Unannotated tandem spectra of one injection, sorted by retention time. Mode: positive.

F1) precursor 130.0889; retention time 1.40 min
{"ions": [[84.0807, 999], [85.0840, 109], [130.0862, 450]]}

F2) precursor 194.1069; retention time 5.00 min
{"ions": [[96.9961, 120], [115.0072, 100], [116.0490, 66], [118.0544, 77], [127.0596, 290], [136.0650, 999], [145.0699, 456], [154.0758, 61], [155.0378, 73], [173.0489, 58]]}

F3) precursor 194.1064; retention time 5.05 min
{"ions": [[96.9965, 174], [115.0070, 123], [116.0494, 83], [118.0541, 108], [125.0550, 73], [127.0596, 392], [136.0651, 999], [145.0701, 667], [155.0386, 114], [173.0492, 101]]}

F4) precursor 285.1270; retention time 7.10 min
{"ions": [[97.0761, 999], [98.0792, 55], [117.0372, 545], [119.0317, 43], [285.1270, 100]]}

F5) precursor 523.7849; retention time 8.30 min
{"ions": [[70.0649, 999], [127.0862, 162], [155.0812, 133], [169.1335, 94], [197.1283, 64], [226.1539, 126], [254.1496, 85], [272.1599, 130], [329.1803, 106], [388.2080, 88]]}

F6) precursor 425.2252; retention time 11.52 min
{"ions": [[425.2242, 999]]}

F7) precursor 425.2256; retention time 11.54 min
{"ions": [[215.1270, 49], [405.7296, 29], [425.2241, 999]]}

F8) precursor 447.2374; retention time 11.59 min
{"ions": [[215.1247, 33], [447.2372, 999]]}

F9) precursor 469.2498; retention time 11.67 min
{"ions": [[215.1270, 40], [469.2495, 999]]}

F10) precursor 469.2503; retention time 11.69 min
{"ions": [[215.1280, 52], [469.2500, 999]]}

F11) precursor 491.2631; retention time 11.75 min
{"ions": [[215.1261, 40], [491.2632, 999]]}

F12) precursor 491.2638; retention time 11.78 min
{"ions": [[215.1266, 100], [491.2632, 999]]}

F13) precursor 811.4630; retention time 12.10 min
{"ions": [[811.4642, 999]]}

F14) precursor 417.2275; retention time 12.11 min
{"ions": [[109.1008, 26], [199.1328, 119], [417.2269, 999]]}

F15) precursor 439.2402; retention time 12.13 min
{"ions": [[199.1329, 70], [439.2398, 999]]}

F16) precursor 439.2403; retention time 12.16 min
{"ions": [[199.1327, 79], [439.2400, 999]]}

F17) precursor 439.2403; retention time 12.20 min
{"ions": [[67.0540, 31], [89.0592, 58], [133.0855, 35], [199.1327, 175], [439.2390, 999]]}

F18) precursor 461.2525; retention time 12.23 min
{"ions": [[199.1329, 97], [461.2527, 999]]}

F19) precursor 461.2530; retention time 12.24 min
{"ions": [[89.0597, 24], [199.1329, 123], [200.1354, 26], [461.2525, 999]]}

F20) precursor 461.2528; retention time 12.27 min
{"ions": [[89.0590, 33], [155.1044, 29], [199.1323, 228], [461.2525, 999]]}

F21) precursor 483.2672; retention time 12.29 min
{"ions": [[199.1311, 91], [483.2648, 999]]}

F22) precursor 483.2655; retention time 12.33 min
{"ions": [[109.1010, 31], [185.0965, 40], [199.1322, 181], [253.0828, 140], [483.2657, 999]]}

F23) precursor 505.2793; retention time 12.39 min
{"ions": [[199.1324, 152], [275.0646, 60], [505.2786, 999]]}

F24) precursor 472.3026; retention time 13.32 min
{"ions": [[470.2862, 527], [472.3013, 999]]}

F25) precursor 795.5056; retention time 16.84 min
{"ions": [[195.0024, 539], [603.5331, 60], [795.5037, 999]]}

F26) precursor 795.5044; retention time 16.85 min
{"ions": [[195.0027, 640], [603.5344, 45], [795.5052, 999]]}

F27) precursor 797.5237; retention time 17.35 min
{"ions": [[195.0023, 999], [420.2498, 90], [797.5266, 178]]}

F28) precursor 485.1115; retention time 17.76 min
{"ions": [[485.1113, 999]]}

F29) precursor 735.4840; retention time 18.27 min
{"ions": [[70.0644, 54], [115.0866, 50], [701.5440, 55], [735.4828, 999]]}

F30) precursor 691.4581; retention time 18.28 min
{"ions": [[549.4865, 36], [551.5013, 135], [552.5062, 71], [635.4982, 57], [691.4580, 999]]}

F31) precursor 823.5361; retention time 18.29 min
{"ions": [[190.0240, 24], [248.0653, 54], [823.5361, 999]]}

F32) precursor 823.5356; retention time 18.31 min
{"ions": [[248.0653, 18], [823.5364, 999]]}

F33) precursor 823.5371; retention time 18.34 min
{"ions": [[248.0645, 42], [823.5353, 999]]}

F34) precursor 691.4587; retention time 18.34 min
{"ions": [[311.2530, 34], [406.2917, 147], [551.5009, 154], [552.5018, 46], [691.4567, 999]]}

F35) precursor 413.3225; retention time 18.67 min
{"ions": [[102.0547, 102], [413.3229, 999]]}

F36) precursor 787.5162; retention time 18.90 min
{"ions": [[182.0580, 28], [240.0988, 18], [549.4866, 12], [787.5157, 999]]}

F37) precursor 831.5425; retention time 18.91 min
{"ions": [[168.0417, 11], [226.0840, 20], [227.0864, 9], [603.5319, 18], [604.5364, 45], [605.5409, 9], [763.5139, 10], [831.5422, 999]]}

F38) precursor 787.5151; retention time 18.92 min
{"ions": [[182.0575, 13], [240.0991, 14], [549.4875, 7], [787.5163, 999]]}

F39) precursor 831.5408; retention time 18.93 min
{"ions": [[128.1065, 5], [226.0841, 15], [551.3007, 8], [603.5328, 10], [604.5353, 19], [623.3244, 6], [831.5414, 999]]}

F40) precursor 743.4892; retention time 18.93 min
{"ions": [[195.0026, 8], [741.5331, 9], [743.4896, 999]]}

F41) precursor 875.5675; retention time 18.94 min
{"ions": [[595.3270, 8], [667.3458, 6], [875.5679, 999]]}

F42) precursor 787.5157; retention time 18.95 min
{"ions": [[240.0997, 10], [507.2780, 5], [549.4885, 5], [787.5161, 999]]}

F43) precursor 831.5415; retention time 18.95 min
{"ions": [[226.0831, 8], [551.3024, 9], [603.5313, 8], [604.5379, 18], [831.5422, 999]]}

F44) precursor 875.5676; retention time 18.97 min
{"ions": [[595.3285, 9], [667.3480, 7], [819.5084, 6], [875.5682, 999]]}

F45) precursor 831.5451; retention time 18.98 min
{"ions": [[95.0854, 9], [226.0841, 24], [603.5338, 15], [604.5374, 37], [831.5425, 999]]}

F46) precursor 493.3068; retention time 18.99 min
{"ions": [[307.2632, 25], [493.3053, 999]]}

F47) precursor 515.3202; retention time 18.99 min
{"ions": [[307.2626, 14], [515.3187, 999]]}

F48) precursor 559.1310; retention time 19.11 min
{"ions": [[559.1295, 999], [559.3449, 127]]}

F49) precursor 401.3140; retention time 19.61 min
{"ions": [[399.3073, 125], [401.3145, 999]]}

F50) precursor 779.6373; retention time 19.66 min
{"ions": [[86.0964, 25], [125.0005, 27], [184.0728, 254], [401.3131, 999], [402.3167, 234], [403.3203, 37], [724.4843, 69]]}

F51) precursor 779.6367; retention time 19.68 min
{"ions": [[86.0963, 20], [184.0732, 165], [401.3138, 999], [402.3173, 240], [403.3194, 34], [724.4896, 51]]}

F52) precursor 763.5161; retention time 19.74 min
{"ions": [[70.0646, 7], [182.0576, 18], [198.9751, 7], [240.0997, 18], [521.4558, 6], [522.4612, 12], [745.5767, 7], [763.5165, 999]]}

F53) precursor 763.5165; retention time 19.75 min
{"ions": [[182.0578, 13], [198.9744, 6], [240.0994, 9], [522.4594, 9], [763.5169, 999]]}

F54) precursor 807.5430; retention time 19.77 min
{"ions": [[184.0741, 8], [551.3016, 5], [807.5421, 999]]}

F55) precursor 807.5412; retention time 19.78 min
{"ions": [[184.0731, 10], [807.5420, 999]]}

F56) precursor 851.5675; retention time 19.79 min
{"ions": [[248.0649, 7], [595.3287, 11], [851.5682, 999]]}

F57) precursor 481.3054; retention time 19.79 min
{"ions": [[133.0858, 6], [283.2632, 23], [284.2671, 5], [481.3050, 999]]}

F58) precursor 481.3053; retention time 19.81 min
{"ions": [[89.0593, 7], [283.2624, 32], [284.2662, 7], [481.3045, 999]]}

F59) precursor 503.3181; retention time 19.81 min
{"ions": [[283.2626, 33], [501.3757, 8], [503.3177, 999]]}

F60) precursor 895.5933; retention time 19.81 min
{"ions": [[639.3525, 11], [762.4998, 6], [895.5931, 999]]}

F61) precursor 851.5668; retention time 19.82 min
{"ions": [[248.0666, 13], [595.3277, 7], [851.5682, 999]]}

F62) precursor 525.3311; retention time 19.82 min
{"ions": [[89.0602, 7], [283.2632, 33], [284.2655, 7], [525.3307, 999]]}

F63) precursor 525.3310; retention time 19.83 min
{"ions": [[283.2632, 40], [284.2657, 7], [459.2937, 6], [525.3307, 999]]}

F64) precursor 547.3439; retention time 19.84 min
{"ions": [[283.2633, 31], [481.3044, 11], [545.4012, 10], [547.3441, 999]]}

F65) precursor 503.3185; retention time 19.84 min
{"ions": [[283.2629, 30], [501.3771, 9], [503.3173, 999]]}

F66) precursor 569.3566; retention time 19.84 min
{"ions": [[90.9768, 12], [226.9514, 41], [283.2626, 24], [503.3167, 14], [569.3568, 999]]}

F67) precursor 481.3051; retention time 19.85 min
{"ions": [[283.2626, 30], [481.3036, 999]]}

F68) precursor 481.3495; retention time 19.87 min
{"ions": [[481.3048, 284], [481.3491, 999], [481.8073, 128]]}

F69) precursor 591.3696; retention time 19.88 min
{"ions": [[283.2621, 33], [293.2208, 38], [589.4261, 37], [591.3702, 999]]}

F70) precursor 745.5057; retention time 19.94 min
{"ions": [[745.5058, 999]]}

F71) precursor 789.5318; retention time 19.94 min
{"ions": [[507.2776, 7], [789.5330, 999]]}

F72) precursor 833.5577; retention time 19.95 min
{"ions": [[551.3023, 9], [623.3232, 7], [833.5582, 999]]}

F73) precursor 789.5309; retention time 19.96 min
{"ions": [[507.2771, 8], [579.2980, 5], [789.5317, 999]]}

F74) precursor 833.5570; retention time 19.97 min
{"ions": [[551.3030, 9], [623.3237, 6], [833.5585, 999]]}

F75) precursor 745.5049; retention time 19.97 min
{"ions": [[463.2503, 6], [745.5055, 999]]}

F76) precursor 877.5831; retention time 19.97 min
{"ions": [[595.3286, 11], [667.3505, 7], [877.5846, 999]]}

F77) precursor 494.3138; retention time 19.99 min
{"ions": [[89.0593, 8], [133.0856, 6], [309.2790, 37], [310.2816, 9], [494.3132, 999]]}

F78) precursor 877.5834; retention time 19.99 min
{"ions": [[595.3284, 12], [667.3478, 6], [877.5839, 999]]}

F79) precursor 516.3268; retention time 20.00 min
{"ions": [[133.0856, 5], [309.2790, 35], [310.2818, 8], [516.3256, 999]]}

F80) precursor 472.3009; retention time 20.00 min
{"ions": [[89.0594, 16], [133.0855, 13], [177.1117, 6], [309.2784, 46], [310.2813, 8], [472.2991, 999]]}

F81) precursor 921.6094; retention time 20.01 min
{"ions": [[639.3542, 13], [640.3574, 6], [711.3741, 8], [921.6086, 999]]}

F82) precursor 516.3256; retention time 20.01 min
{"ions": [[89.0594, 7], [133.0860, 8], [309.2790, 40], [310.2823, 11], [516.3255, 999]]}

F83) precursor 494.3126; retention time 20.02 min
{"ions": [[89.0596, 8], [133.0857, 6], [309.2789, 38], [310.2821, 7], [494.3130, 999]]}

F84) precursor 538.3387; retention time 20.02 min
{"ions": [[309.2788, 38], [310.2809, 10], [538.3392, 999]]}

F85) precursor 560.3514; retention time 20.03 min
{"ions": [[133.0857, 5], [309.2786, 32], [310.2821, 10], [494.3115, 6], [560.3522, 999]]}

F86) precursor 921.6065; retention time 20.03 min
{"ions": [[639.3566, 14], [640.3575, 6], [711.3750, 8], [921.6102, 999]]}

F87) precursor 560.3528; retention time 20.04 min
{"ions": [[89.0597, 6], [133.0861, 5], [309.2787, 47], [310.2832, 13], [494.3122, 5], [560.3523, 999]]}

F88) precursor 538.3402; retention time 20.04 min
{"ions": [[89.0597, 6], [133.0862, 7], [309.2787, 38], [310.2821, 11], [538.3394, 999]]}

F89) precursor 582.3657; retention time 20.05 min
{"ions": [[133.0860, 6], [309.2781, 38], [310.2825, 10], [516.3273, 11], [582.3652, 999]]}

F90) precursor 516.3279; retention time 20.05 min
{"ions": [[89.0601, 6], [133.0869, 6], [309.2783, 34], [310.2816, 12], [516.3260, 999]]}

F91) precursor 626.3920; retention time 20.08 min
{"ions": [[309.2782, 30], [310.2824, 10], [560.3546, 18], [560.8546, 14], [626.3914, 999]]}

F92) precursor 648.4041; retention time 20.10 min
{"ions": [[309.2775, 33], [582.3674, 26], [648.4044, 999]]}

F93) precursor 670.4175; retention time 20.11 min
{"ions": [[604.8812, 30], [670.4178, 999]]}

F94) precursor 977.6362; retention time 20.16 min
{"ions": [[90.9762, 44], [977.6369, 999]]}

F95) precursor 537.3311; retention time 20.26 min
{"ions": [[265.9630, 40], [535.3346, 37], [537.3313, 999]]}

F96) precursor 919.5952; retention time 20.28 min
{"ions": [[919.5939, 999]]}

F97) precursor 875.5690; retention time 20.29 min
{"ions": [[875.5683, 999]]}

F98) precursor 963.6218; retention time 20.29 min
{"ions": [[961.6276, 48], [963.6204, 999]]}

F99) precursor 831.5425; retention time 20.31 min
{"ions": [[604.5365, 23], [762.4979, 19], [763.4465, 47], [764.4484, 23], [765.5385, 27], [831.5414, 999]]}

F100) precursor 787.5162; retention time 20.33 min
{"ions": [[182.0575, 55], [240.0987, 37], [547.4720, 30], [787.5151, 999]]}

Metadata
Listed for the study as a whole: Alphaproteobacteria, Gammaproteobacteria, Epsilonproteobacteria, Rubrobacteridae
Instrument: maXis
Preparation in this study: Cultures (100 mL, mostly ASW/HD 1:10) grown 3-5 days; biomass extracted with acetone, reconstituted in acetonitrile; UPLC C18 column, positive ESI, Bruker maXis HD QToF, data-dependent MS/MS.
Study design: Sixty difficult-to-grow marine and terrestrial bacterial strains from four phyla were cultivated and their intracellular metabolomes profiled by LC-MS/MS. The aim was to compare metabolic potential across strains and phyla and pre-select promising producers of novel natural products. The design has one extract per strain and no treatment groups.
Material: bacterial cells
Extract: acetone extract of biomass
Method: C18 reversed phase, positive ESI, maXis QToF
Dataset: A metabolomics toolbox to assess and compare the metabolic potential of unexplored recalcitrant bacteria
